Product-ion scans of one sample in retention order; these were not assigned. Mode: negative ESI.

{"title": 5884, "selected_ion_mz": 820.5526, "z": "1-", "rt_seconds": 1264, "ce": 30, "mass": [140.0130, 255.2329, 256.2362, 267.2330, 268.2361, 269.2498, 270.2520, 281.2487, 282.2521, 283.2528, 295.2644, 296.2680, 331.2645, 359.2959, 438.3003], "rel_int": [5, 6, 6, 17, 15, 11, 13, 100, 34, 11, 6, 8, 84, 32, 5]}

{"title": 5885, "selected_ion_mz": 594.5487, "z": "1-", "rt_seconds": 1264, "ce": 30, "mass": [51.0585, 124.0294, 124.9462, 248.2744, 358.0229, 430.0970, 432.8636, 547.5887], "rel_int": [89, 92, 85, 77, 100, 96, 86, 85]}

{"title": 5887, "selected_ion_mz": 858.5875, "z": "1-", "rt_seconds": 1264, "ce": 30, "mass": [112.9867], "rel_int": [100]}

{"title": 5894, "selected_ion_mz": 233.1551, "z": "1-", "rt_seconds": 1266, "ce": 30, "mass": [83.0506, 233.1550], "rel_int": [2, 100]}

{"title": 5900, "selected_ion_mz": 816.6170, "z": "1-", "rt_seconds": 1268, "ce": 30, "mass": [255.2333, 281.2488, 492.3466], "rel_int": [4, 100, 6]}

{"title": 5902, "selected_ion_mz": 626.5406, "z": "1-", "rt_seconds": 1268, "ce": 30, "mass": [227.8969, 299.2597, 379.0040, 387.7582, 437.7884, 472.0648, 580.5318, 598.1794, 606.0433], "rel_int": [14, 13, 12, 12, 11, 12, 100, 12, 14]}

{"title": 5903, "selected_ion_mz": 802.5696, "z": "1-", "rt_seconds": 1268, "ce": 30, "mass": [59.0137, 78.9594, 152.9969, 281.2490, 283.2642, 303.2334, 307.2645, 308.2675, 329.2485, 419.2584, 437.2675], "rel_int": [5, 17, 56, 43, 100, 5, 5, 5, 19, 24, 6]}

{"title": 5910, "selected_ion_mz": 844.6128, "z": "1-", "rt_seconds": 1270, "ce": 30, "mass": [66.9137, 68.0109, 94.9707, 124.9756, 168.0440, 217.1882, 224.0704, 255.2331, 267.2334, 269.2484, 279.2331, 281.2495, 283.2647, 293.2484, 295.2641, 297.2808, 307.2646, 308.2683, 309.2686, 321.2802, 329.2489, 386.9655, 397.3655, 485.3607, 537.9498], "rel_int": [5, 5, 6, 5, 7, 5, 7, 44, 7, 20, 8, 67, 35, 100, 41, 5, 77, 27, 6, 61, 28, 6, 5, 6, 6]}

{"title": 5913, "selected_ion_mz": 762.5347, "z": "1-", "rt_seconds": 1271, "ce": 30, "mass": [78.9594, 152.9967, 255.2332, 283.2644, 419.2572, 437.2679], "rel_int": [25, 48, 76, 100, 22, 14]}

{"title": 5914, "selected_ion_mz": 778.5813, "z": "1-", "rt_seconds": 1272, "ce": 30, "mass": [168.0442, 303.2332, 329.2490, 330.2526, 331.2659, 357.2804, 420.2896, 438.2994], "rel_int": [5, 5, 27, 14, 16, 100, 5, 11]}

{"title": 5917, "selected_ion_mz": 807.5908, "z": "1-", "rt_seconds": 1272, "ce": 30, "mass": [61.9882, 623.0283], "rel_int": [100, 4]}

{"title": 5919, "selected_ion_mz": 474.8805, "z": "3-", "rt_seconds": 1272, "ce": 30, "mass": [129.8252, 159.1793, 160.9920, 238.6808, 240.5137, 241.8233, 295.3376, 297.9958, 341.8081, 408.5823, 524.9161, 580.8514, 697.0063, 1279.6547], "rel_int": [74, 73, 73, 78, 77, 96, 72, 73, 77, 100, 92, 74, 81, 95]}

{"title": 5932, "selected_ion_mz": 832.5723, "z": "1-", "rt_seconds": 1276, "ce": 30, "mass": [112.9867, 255.2330, 269.2492, 281.2485, 309.2800], "rel_int": [100, 17, 9, 5, 6]}

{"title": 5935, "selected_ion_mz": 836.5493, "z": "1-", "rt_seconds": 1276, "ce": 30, "mass": [281.2488, 283.2650, 305.2488], "rel_int": [7, 44, 100]}

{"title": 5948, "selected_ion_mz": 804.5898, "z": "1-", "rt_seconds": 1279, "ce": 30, "mass": [130.8496, 168.0429, 227.7472, 255.2336, 269.2486, 281.2488, 282.2519, 285.2585, 329.2489, 342.8475, 357.2798, 374.7151, 444.9243, 474.3378, 492.3470, 531.8599, 610.8303, 653.7315, 765.2556, 772.3855, 800.0975], "rel_int": [4, 4, 7, 58, 23, 100, 8, 10, 75, 4, 4, 5, 4, 7, 16, 4, 5, 6, 5, 5, 5]}

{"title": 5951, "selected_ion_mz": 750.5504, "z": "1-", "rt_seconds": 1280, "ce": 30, "mass": [140.0128, 196.0387, 259.2433, 303.2333, 446.3048, 464.3152], "rel_int": [5, 5, 10, 100, 7, 16]}

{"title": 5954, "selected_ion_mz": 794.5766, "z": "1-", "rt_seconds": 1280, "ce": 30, "mass": [75.0090, 111.0190, 152.8047, 159.1350, 177.1662, 255.2333, 267.3167, 279.9298, 281.2489, 283.2652, 331.2645, 359.2953, 394.3668, 426.8749], "rel_int": [30, 8, 7, 6, 7, 14, 7, 7, 81, 16, 100, 15, 10, 7]}

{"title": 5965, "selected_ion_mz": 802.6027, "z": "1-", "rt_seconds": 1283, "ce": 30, "mass": [78.9594, 152.9966, 281.2488, 297.2806], "rel_int": [9, 15, 100, 20]}

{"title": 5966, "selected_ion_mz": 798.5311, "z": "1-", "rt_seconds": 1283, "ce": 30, "mass": [267.2330, 269.2487, 281.2488, 282.2518, 283.2639, 295.2637], "rel_int": [38, 25, 100, 6, 14, 4]}

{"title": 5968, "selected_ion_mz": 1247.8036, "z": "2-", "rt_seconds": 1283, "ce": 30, "mass": [223.0287, 290.0883, 1247.8022], "rel_int": [9, 100, 20]}

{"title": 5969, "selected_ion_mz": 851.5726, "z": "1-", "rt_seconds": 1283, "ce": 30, "mass": [67.0474, 83.9808, 152.9968, 223.0017, 241.0120, 255.2327, 269.2477, 283.2645, 317.2230, 419.2560, 498.1205, 511.3443, 533.0730, 678.8250, 731.8084, 774.3681, 788.3343], "rel_int": [14, 16, 25, 23, 100, 20, 38, 90, 16, 24, 17, 18, 17, 16, 16, 20, 18]}

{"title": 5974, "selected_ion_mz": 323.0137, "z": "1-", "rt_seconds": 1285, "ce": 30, "mass": [137.9009, 162.9981, 188.9245, 192.9900, 198.9999, 219.0057, 239.0109, 242.9883, 282.9817], "rel_int": [15, 15, 11, 15, 100, 84, 21, 25, 16]}

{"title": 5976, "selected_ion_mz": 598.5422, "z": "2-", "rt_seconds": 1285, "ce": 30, "mass": [97.2603, 97.2638, 97.4973, 109.3029, 143.3464, 145.9402, 190.8907, 223.1746, 227.8214, 269.4659, 279.1457, 485.7809, 508.3830, 552.5365, 642.7075, 864.3784, 931.5016, 1180.0430], "rel_int": [100, 42, 10, 10, 12, 11, 11, 12, 15, 13, 14, 13, 13, 89, 12, 14, 13, 18]}

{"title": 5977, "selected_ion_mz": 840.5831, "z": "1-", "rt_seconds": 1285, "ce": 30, "mass": [65.0721, 72.9924, 78.9593, 125.0990, 152.9967, 160.8138, 184.1413, 188.0800, 206.9428, 227.8568, 274.7552, 283.2645, 292.8542, 303.2334, 305.2489, 333.2807, 337.3115, 339.6603, 419.2577, 420.9216, 437.2684, 508.6553, 551.5485, 564.5436, 724.2702, 800.8298], "rel_int": [9, 10, 18, 9, 52, 9, 9, 10, 12, 13, 10, 100, 9, 74, 43, 80, 13, 9, 10, 9, 11, 9, 10, 11, 13, 10]}

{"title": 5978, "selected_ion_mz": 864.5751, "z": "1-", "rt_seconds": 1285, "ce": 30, "mass": [78.9595, 152.9969, 198.9950, 227.8658, 241.0126, 267.2339, 281.2486, 282.2527, 283.2646, 286.8646, 419.2560, 447.4731, 471.6640, 582.3152, 695.9843, 696.1281, 751.8876], "rel_int": [16, 24, 13, 15, 49, 11, 100, 25, 65, 12, 15, 12, 13, 14, 14, 13, 12]}

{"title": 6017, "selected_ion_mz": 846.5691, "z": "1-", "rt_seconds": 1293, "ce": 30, "mass": [285.2594, 329.2489, 448.3201, 466.3304], "rel_int": [8, 100, 4, 14]}

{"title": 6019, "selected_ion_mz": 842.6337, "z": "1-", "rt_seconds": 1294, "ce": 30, "mass": [307.2643, 333.2802, 334.2840, 466.3304], "rel_int": [5, 100, 5, 10]}

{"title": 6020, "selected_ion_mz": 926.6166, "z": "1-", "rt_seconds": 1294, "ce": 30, "mass": [112.9867], "rel_int": [100]}

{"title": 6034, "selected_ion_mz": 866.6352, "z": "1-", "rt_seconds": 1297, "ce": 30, "mass": [71.9574, 78.9594, 152.9968, 283.2644, 301.2178, 313.7908, 329.2490, 359.2956, 437.2673, 536.2935, 582.8198, 775.5673, 799.3662], "rel_int": [5, 11, 31, 33, 10, 5, 8, 100, 6, 6, 7, 5, 6]}

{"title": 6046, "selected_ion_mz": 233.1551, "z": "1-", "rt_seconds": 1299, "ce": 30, "mass": [83.0507, 233.1551], "rel_int": [2, 100]}

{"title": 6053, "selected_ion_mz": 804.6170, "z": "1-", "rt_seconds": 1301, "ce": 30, "mass": [255.2330, 281.2487, 295.2638, 480.3458], "rel_int": [15, 100, 6, 7]}

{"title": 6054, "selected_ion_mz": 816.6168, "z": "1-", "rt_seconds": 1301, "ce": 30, "mass": [279.2331, 281.2488, 283.2642, 307.2645, 494.3622], "rel_int": [100, 39, 4, 62, 11]}

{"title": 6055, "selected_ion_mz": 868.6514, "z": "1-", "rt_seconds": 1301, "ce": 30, "mass": [92.1047, 120.1136, 152.9965, 227.7888, 253.1830, 255.2331, 283.2642, 284.2676, 305.2481, 333.2805, 359.2955, 363.1022, 414.0409, 544.0378, 544.8628], "rel_int": [5, 5, 10, 6, 5, 50, 7, 7, 10, 100, 35, 5, 6, 5, 5]}

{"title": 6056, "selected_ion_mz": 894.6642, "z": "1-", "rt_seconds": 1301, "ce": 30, "mass": [359.2959, 492.3460], "rel_int": [100, 10]}

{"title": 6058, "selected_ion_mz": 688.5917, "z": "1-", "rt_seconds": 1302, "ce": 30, "mass": [96.0921, 210.0659, 227.7549, 240.0317, 269.2487, 339.0550, 388.3590, 390.7357], "rel_int": [83, 77, 87, 76, 94, 72, 100, 76]}

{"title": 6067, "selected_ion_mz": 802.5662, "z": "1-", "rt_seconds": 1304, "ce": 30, "mass": [78.9594, 152.9968, 267.2334, 281.2489, 283.2643, 295.2646, 297.2802, 419.2561, 437.2678], "rel_int": [30, 51, 5, 74, 100, 54, 9, 16, 11]}

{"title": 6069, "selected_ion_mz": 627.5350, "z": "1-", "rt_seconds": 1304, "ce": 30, "mass": [61.9882, 65.9471, 105.9764, 226.8252, 265.2889, 525.0380, 530.5667, 560.0469], "rel_int": [100, 6, 7, 6, 6, 7, 9, 8]}

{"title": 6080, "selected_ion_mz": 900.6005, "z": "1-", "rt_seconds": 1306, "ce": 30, "mass": [112.9867], "rel_int": [100]}

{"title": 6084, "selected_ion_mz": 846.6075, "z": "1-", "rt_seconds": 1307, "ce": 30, "mass": [78.9594, 95.0182, 112.9867, 118.9681, 140.0130, 196.0387, 199.8761, 207.8792, 207.9040, 236.0532, 246.8640, 252.7422, 255.2340, 266.8927, 272.8751, 285.2589, 303.2334, 329.2490, 337.3115, 375.3719, 401.0844, 582.8060, 583.5353, 639.1755, 642.3812, 670.6306, 781.2026], "rel_int": [6, 6, 18, 6, 10, 7, 5, 6, 5, 4, 5, 5, 5, 5, 4, 9, 11, 100, 83, 5, 5, 5, 5, 6, 5, 6, 6]}

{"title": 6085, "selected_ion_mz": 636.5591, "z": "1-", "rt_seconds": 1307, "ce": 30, "mass": [62.8837, 122.1582, 184.9951, 216.1888, 262.1365, 352.7339, 532.9743, 543.1793, 545.2488, 563.8492, 584.4481], "rel_int": [74, 95, 90, 84, 84, 77, 85, 89, 87, 86, 100]}

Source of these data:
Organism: Homo sapiens
Mass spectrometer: Thermo Q Exactive Orbitrap
Preparation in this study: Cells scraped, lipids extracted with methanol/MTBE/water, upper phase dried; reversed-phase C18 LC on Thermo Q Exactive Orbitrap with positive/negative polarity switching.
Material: pancreatic cancer cells
Extract: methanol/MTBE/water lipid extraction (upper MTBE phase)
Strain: MiaPaCa-2
Sample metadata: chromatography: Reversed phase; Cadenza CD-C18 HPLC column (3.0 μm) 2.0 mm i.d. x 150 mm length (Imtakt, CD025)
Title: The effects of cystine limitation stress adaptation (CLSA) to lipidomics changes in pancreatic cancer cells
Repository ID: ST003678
